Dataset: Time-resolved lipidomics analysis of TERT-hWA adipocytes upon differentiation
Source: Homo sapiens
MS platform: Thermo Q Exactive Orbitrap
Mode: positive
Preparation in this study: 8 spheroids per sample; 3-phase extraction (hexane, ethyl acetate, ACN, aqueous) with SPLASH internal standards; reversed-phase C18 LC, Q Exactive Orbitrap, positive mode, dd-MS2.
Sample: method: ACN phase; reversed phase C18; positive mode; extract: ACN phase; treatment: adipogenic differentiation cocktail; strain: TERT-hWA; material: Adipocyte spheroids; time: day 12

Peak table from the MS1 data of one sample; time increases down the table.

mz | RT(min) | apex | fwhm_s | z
514.8764 | 9.43 | 3.9e4 | 54 | -
297.1312 | 9.43 | 3.3e4 | 59 | -
484.8008 | 9.43 | 2.9e4 | 51 | -
757.4451 | 9.48 | 1.5e5 | 11 | -
832.5861 | 9.48 | 1.3e5 | 24 | 1
572.4892 | 9.48 | 1.1e5 | 19 | -
784.5116 | 9.48 | 9.1e4 | 19 | 1
565.3877 | 9.48 | 6.3e4 | 13 | -
311.1469 | 9.48 | 6.0e4 | 279 | -
806.4934 | 9.48 | 5.9e4 | 13 | -
714.5438 | 9.48 | 5.4e4 | 32 | -
252.1889 | 9.48 | 4.7e4 | 410 | -
325.1626 | 9.48 | 3.9e4 | 198 | -
265.1427 | 9.48 | 3.1e4 | 19 | -
253.2162 | 9.48 | 3.1e4 | 35 | -
592.4583 | 9.52 | 1.6e5 | 11 | -
297.1852 | 9.52 | 8.2e4 | 11 | -
585.3566 | 9.52 | 7.3e4 | 11 | -
666.6042 | 9.52 | 4.9e4 | 21 | -
408.9189 | 9.52 | 3.4e4 | 274 | -
470.8125 | 9.52 | 3.2e4 | 37 | -
702.8643 | 9.56 | 1.8e5 | 287 | -
728.2667 | 9.56 | 7.3e4 | 11 | -
640.5884 | 9.56 | 5.9e4 | 19 | -
391.1077 | 9.56 | 4.1e4 | 155 | -
692.8356 | 9.61 | 1.6e5 | 290 | -
558.8576 | 9.61 | 9.0e4 | 330 | -
838.8392 | 9.61 | 7.8e4 | 241 | -
690.5425 | 9.61 | 7.7e4 | 29 | -
716.5580 | 9.61 | 6.0e4 | 32 | -
964.7864 | 9.61 | 4.6e4 | 43 | -
906.8272 | 9.61 | 4.4e4 | 51 | -
350.9874 | 9.61 | 4.4e4 | 139 | -
400.9034 | 9.61 | 4.3e4 | 214 | -
770.5688 | 9.61 | 4.1e4 | 19 | -
337.2349 | 9.61 | 3.9e4 | 62 | -
427.8469 | 9.61 | 3.5e4 | 19 | -
309.1676 | 9.61 | 3.0e4 | 37 | -
536.8785 | 9.61 | 2.9e4 | 11 | -
261.1102 | 9.65 | 5.8e4 | 328 | -
790.5394 | 9.65 | 4.6e4 | 11 | -
762.8209 | 9.65 | 4.6e4 | 54 | -
818.7818 | 9.65 | 4.0e4 | 54 | -
369.1889 | 9.65 | 3.9e4 | 62 | -
766.7791 | 9.65 | 3.6e4 | 40 | -
286.2743 | 9.65 | 3.3e4 | 107 | -
280.2486 | 9.65 | 2.6e4 | 11 | -
283.1524 | 9.70 | 4.9e4 | 241 | -
377.3265 | 9.70 | 3.2e4 | 45 | -
702.5410 | 9.75 | 9.5e4 | 46 | -
786.5055 | 9.75 | 4.7e4 | 13 | -
288.9555 | 9.75 | 4.5e4 | 196 | -
295.1519 | 9.75 | 4.2e4 | 241 | -
313.2357 | 9.75 | 3.8e4 | 59 | -
283.2260 | 9.75 | 3.5e4 | 113 | -
748.5284 | 9.79 | 1.5e5 | 19 | 1
896.6033 | 9.79 | 1.1e5 | 13 | -
796.5251 | 9.83 | 1.2e5 | 16 | -
834.6000 | 9.83 | 1.1e5 | 27 | 1
759.6273 | 9.83 | 9.7e4 | 14 | -
916.5237 | 9.83 | 8.0e4 | 24 | -
964.5893 | 9.83 | 7.2e4 | 16 | -
1094.4702 | 9.83 | 6.3e4 | 22 | -
818.5868 | 9.83 | 5.5e4 | 22 | -
290.1600 | 9.83 | 5.3e4 | 218 | -
281.1652 | 9.83 | 4.3e4 | 46 | -
310.2229 | 9.83 | 4.0e4 | 252 | -
830.5664 | 9.88 | 1.6e5 | 24 | -
740.0437 | 9.88 | 1.5e5 | 19 | 2
793.5444 | 9.88 | 1.4e5 | 24 | -
776.6042 | 9.88 | 1.2e5 | 22 | -
746.5914 | 9.88 | 1.1e5 | 14 | 2
732.6604 | 9.88 | 1.1e5 | 27 | -
744.4937 | 9.88 | 8.4e4 | 14 | -
729.5581 | 9.88 | 7.1e4 | 16 | -
881.4819 | 9.88 | 5.7e4 | 24 | -
891.0110 | 9.88 | 5.7e4 | 11 | -
717.5603 | 9.88 | 4.2e4 | 30 | -
838.4949 | 9.93 | 1.1e5 | 16 | -
1120.3099 | 9.93 | 1.0e5 | 11 | 2
759.0879 | 9.93 | 8.2e4 | 11 | -
852.5025 | 9.93 | 8.2e4 | 19 | -
779.5430 | 9.93 | 7.4e4 | 19 | -
872.5373 | 9.93 | 7.4e4 | 19 | 1
742.0285 | 9.93 | 6.9e4 | 22 | -
1016.4555 | 9.93 | 4.3e4 | 22 | -
320.2434 | 9.93 | 3.9e4 | 97 | -
1084.4423 | 9.93 | 3.5e4 | 19 | -
760.4845 | 9.97 | 1.4e5 | 16 | -
1026.4845 | 9.97 | 1.1e5 | 32 | 1
874.4859 | 9.97 | 9.3e4 | 19 | -
896.4599 | 9.97 | 7.6e4 | 11 | -
948.4675 | 9.97 | 6.2e4 | 24 | -
517.4261 | 9.97 | 6.1e4 | 32 | -
856.5160 | 9.97 | 5.6e4 | 19 | 2
295.2268 | 9.97 | 5.0e4 | 268 | -
728.6996 | 9.97 | 4.5e4 | 24 | -
766.5704 | 9.97 | 4.5e4 | 11 | -
316.1754 | 9.97 | 3.8e4 | 35 | -
828.4713 | 10.02 | 8.1e4 | 22 | -
